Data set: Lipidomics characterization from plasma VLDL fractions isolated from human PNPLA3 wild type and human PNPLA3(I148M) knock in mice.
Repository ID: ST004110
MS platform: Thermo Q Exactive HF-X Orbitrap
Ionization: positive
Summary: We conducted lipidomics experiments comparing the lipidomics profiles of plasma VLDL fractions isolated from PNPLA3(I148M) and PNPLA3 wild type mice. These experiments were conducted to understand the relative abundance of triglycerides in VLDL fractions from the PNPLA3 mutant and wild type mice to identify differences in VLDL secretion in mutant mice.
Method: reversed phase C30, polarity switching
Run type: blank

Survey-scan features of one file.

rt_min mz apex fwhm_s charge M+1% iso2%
17.69 483.272 1.8e5 12 - - -
17.70 469.393 2.5e5 13 - - -
17.70 259.140 2.4e5 77 - - -
17.70 766.717 2.4e5 32 - - -
17.70 327.178 2.3e5 11 - - -
17.70 267.157 1.9e5 6 - - -
17.70 293.269 1.8e5 9 - - -
17.72 201.160 2.4e5 78 - - -
17.72 230.248 2.3e5 12 - - -
17.72 790.589 1.9e5 13 - - -
17.73 319.284 2.5e5 72 - - -
17.75 333.188 2.6e5 14 - - -
17.75 736.640 2.3e5 25 - - -
17.75 257.136 1.9e5 7 - - -
17.75 574.575 1.9e5 8 - - -
17.76 409.312 4.0e5 165 - - -
17.76 437.361 3.4e5 86 - - -
17.76 243.156 3.3e5 22 - - -
17.76 239.080 3.1e5 3 - - -
17.76 425.287 2.9e5 8 - - -
17.76 643.650 2.6e5 10 - - -
17.76 390.298 2.4e5 14 - - -
17.76 425.366 2.3e5 14 - - -
17.76 283.213 2.3e5 13 - - -
17.76 603.583 2.2e5 14 - - -
17.76 265.202 2.1e5 17 - - -
17.78 987.845 4.8e5 5 - - -
17.78 965.865 4.5e5 12 1 63 -
17.78 550.519 2.8e5 12 - - -
17.78 745.696 2.4e5 12 - - -
17.78 507.472 2.3e5 12 - - -
17.78 705.693 2.2e5 7 - - -
17.78 202.138 2.0e5 9 - - -
17.79 345.188 2.9e5 114 - - -
17.79 859.761 2.6e5 36 - - -
17.79 339.177 2.3e5 18 - - -
17.79 542.427 2.2e5 6 - - -
17.79 365.192 2.2e5 4 - - -
17.81 702.731 2.2e5 5 - - -
17.81 381.149 2.0e5 17 - - -
17.82 618.561 3.4e5 16 - - -
17.82 249.171 2.7e5 17 - - -
17.82 203.139 2.4e5 5 - - -
17.82 569.552 2.0e5 10 - - -
17.83 224.816 2.6e5 37 - - -
17.83 455.377 2.4e5 18 - - -
17.83 496.385 2.1e5 12 - - -
17.85 214.050 2.8e5 11 - - -
17.85 662.610 2.0e5 11 - - -
17.85 306.031 2.0e5 16 - - -
17.85 665.461 2.0e5 13 - - -
17.86 295.188 2.9e5 107 - - -
17.86 221.176 1.9e5 5 - - -
17.86 518.260 1.8e5 9 - - -
17.88 325.198 2.7e5 38 - - -
17.88 679.636 2.7e5 9 - - -
17.89 406.329 5.2e5 237 1 30 -
17.89 214.130 3.2e5 210 - - -
17.89 336.326 2.7e5 53 - - -
17.89 453.325 2.4e5 51 - - -
17.91 388.254 2.3e5 3 - - -
17.91 634.578 2.2e5 10 - - -
17.91 311.183 2.1e5 11 - - -
17.92 252.181 2.1e5 13 - - -
17.92 548.560 2.1e5 12 - - -
17.92 288.922 2.0e5 16 - - -
17.92 231.135 1.9e5 5 - - -
17.94 785.688 3.7e5 67 - - -
17.94 829.849 2.4e5 10 - - -
17.94 590.530 2.1e5 18 - - -
17.94 717.670 2.0e5 10 - - -
17.95 260.135 2.8e5 14 - - -
17.95 354.336 2.8e5 34 - - -
17.95 588.591 2.7e5 20 - - -
17.95 215.220 2.1e5 10 - - -
17.97 727.567 3.8e5 5 - - -
17.97 519.525 2.9e5 17 - - -
17.97 414.270 2.7e5 32 - - -
17.97 719.650 2.3e5 10 - - -
17.97 785.821 2.2e5 13 - - -
17.98 1026.933 5.2e5 7 - - -
17.98 637.624 4.3e5 120 - - -
17.98 1025.934 3.5e5 5 - - -
17.98 1051.949 3.2e5 9 1 106 -
17.98 749.548 3.1e5 4 - - -
17.98 837.590 2.1e5 5 - - -
17.98 313.198 2.0e5 7 - - -
17.98 327.178 2.0e5 5 - - -
17.99 744.593 4.2e5 7 1 55 -
17.99 1142.018 2.8e5 5 - - -
17.99 758.794 2.3e5 11 - - -
18.01 350.298 3.4e5 180 - - -
18.01 1072.943 3.2e5 31 - - -
18.01 333.188 2.7e5 23 - - -
18.01 589.549 2.7e5 19 - - -
18.01 730.660 2.5e5 9 - - -
18.01 526.501 2.3e5 6 - - -
18.01 295.249 2.1e5 17 - - -
18.01 360.180 2.1e5 5 - - -
18.01 313.117 2.0e5 16 - - -
18.01 469.393 2.0e5 22 - - -
18.01 290.234 2.0e5 11 - - -
18.02 633.576 5.1e5 132 - - -
18.02 437.193 3.1e5 70 - - -
18.02 317.157 2.9e5 34 - - -
18.02 239.080 2.7e5 22 - - -
18.02 987.846 2.5e5 5 - - -
18.02 681.594 2.4e5 11 - - -
18.02 289.162 2.2e5 9 - - -
18.04 555.536 2.7e5 44 - - -
18.04 388.254 2.2e5 12 - - -
18.04 210.179 1.9e5 5 - - -
18.04 268.140 1.8e5 16 - - -
18.05 243.156 2.3e5 7 - - -
18.05 386.341 1.9e5 7 - - -
18.05 313.162 1.8e5 6 - - -
18.07 313.996 2.9e5 26 - - -
18.07 651.586 2.9e5 33 - - -
18.07 301.162 2.8e5 12 - - -
18.07 211.180 2.7e5 14 - - -
18.07 425.366 2.6e5 20 - - -
18.07 631.614 2.4e5 16 - - -
18.07 309.228 2.1e5 14 - - -
18.07 732.547 2.0e5 10 - - -
18.08 207.160 4.1e5 282 - - -
18.08 535.547 3.1e5 81 - - -
18.08 512.301 2.7e5 4 - - -
18.08 521.486 2.4e5 18 - - -
18.08 622.598 2.2e5 9 - - -
18.08 790.589 2.1e5 5 - - -
18.08 481.443 1.8e5 6 - - -
18.08 257.136 1.7e5 8 - - -
18.10 605.544 3.6e5 20 - - -
18.10 739.704 3.0e5 43 - - -
18.10 280.096 2.3e5 10 - - -
18.11 717.670 2.7e5 27 - - -
18.11 538.528 2.2e5 12 - - -
18.13 743.678 4.3e5 165 - - -
18.13 1027.914 2.7e5 21 - - -
18.13 212.159 2.0e5 10 - - -
18.14 443.183 4.4e5 284 - - -
18.14 672.526 3.2e5 37 - - -
18.14 859.761 2.6e5 10 - - -
18.14 268.102 2.2e5 10 - - -
18.14 230.248 2.2e5 24 - - -
18.14 631.649 2.1e5 7 - - -
18.14 351.330 2.1e5 10 - - -
18.14 341.193 2.1e5 6 - - -
18.14 561.518 1.9e5 10 - - -
18.15 740.578 3.3e5 64 - - -
18.15 475.462 2.5e5 29 - - -
18.15 241.202 2.3e5 10 - - -
18.15 337.234 1.8e5 17 - - -
18.17 205.075 2.7e5 18 - - -
18.17 677.691 2.5e5 4 - - -
18.17 265.166 2.1e5 10 - - -
18.18 785.726 2.8e5 3 - - -
18.18 597.583 2.6e5 30 - - -
18.18 583.567 2.1e5 10 - - -
18.18 518.260 1.9e5 4 - - -
18.20 390.298 3.3e5 63 - - -
18.21 226.174 4.2e5 540 - - -
18.21 679.635 3.0e5 17 - - -
18.21 201.160 2.5e5 31 - - -
18.21 634.578 2.4e5 12 - - -
18.21 289.162 2.4e5 6 - - -
18.21 574.575 2.3e5 21 - - -
18.21 240.145 1.8e5 12 - - -
18.23 751.632 3.5e5 48 - - -
18.23 660.609 3.2e5 161 - - -
18.23 323.145 3.0e5 7 - - -
18.23 207.085 2.7e5 19 - - -
18.23 229.166 2.7e5 151 - - -
18.23 231.159 2.3e5 54 - - -
18.23 548.559 2.2e5 9 - - -
18.23 507.472 2.2e5 16 - - -
18.23 651.587 2.0e5 6 - - -
18.24 350.266 4.8e5 122 - - -
18.24 740.701 3.1e5 83 - - -
18.24 415.303 2.7e5 26 - - -
18.26 617.580 3.1e5 53 - - -
18.26 526.502 2.8e5 12 - - -
18.26 309.228 2.3e5 5 - - -
18.29 551.241 3.4e5 207 - - -
18.29 269.197 2.4e5 8 - - -
18.29 297.167 2.2e5 14 - - -
18.30 591.609 3.1e5 5 - - -
18.30 625.614 2.1e5 8 - - -
18.31 639.583 3.2e5 44 - - -
18.31 339.177 2.3e5 26 - - -
18.31 319.284 2.1e5 17 - - -
18.31 665.461 2.1e5 17 - - -
18.31 327.178 2.1e5 8 - - -
18.33 421.352 3.6e5 137 - - -
18.33 279.181 2.9e5 64 - - -
18.33 813.854 2.4e5 3 - - -
18.34 235.130 3.0e5 27 - - -
18.34 455.377 2.5e5 18 - - -
18.34 576.555 2.4e5 9 - - -
18.34 329.193 2.4e5 7 - - -
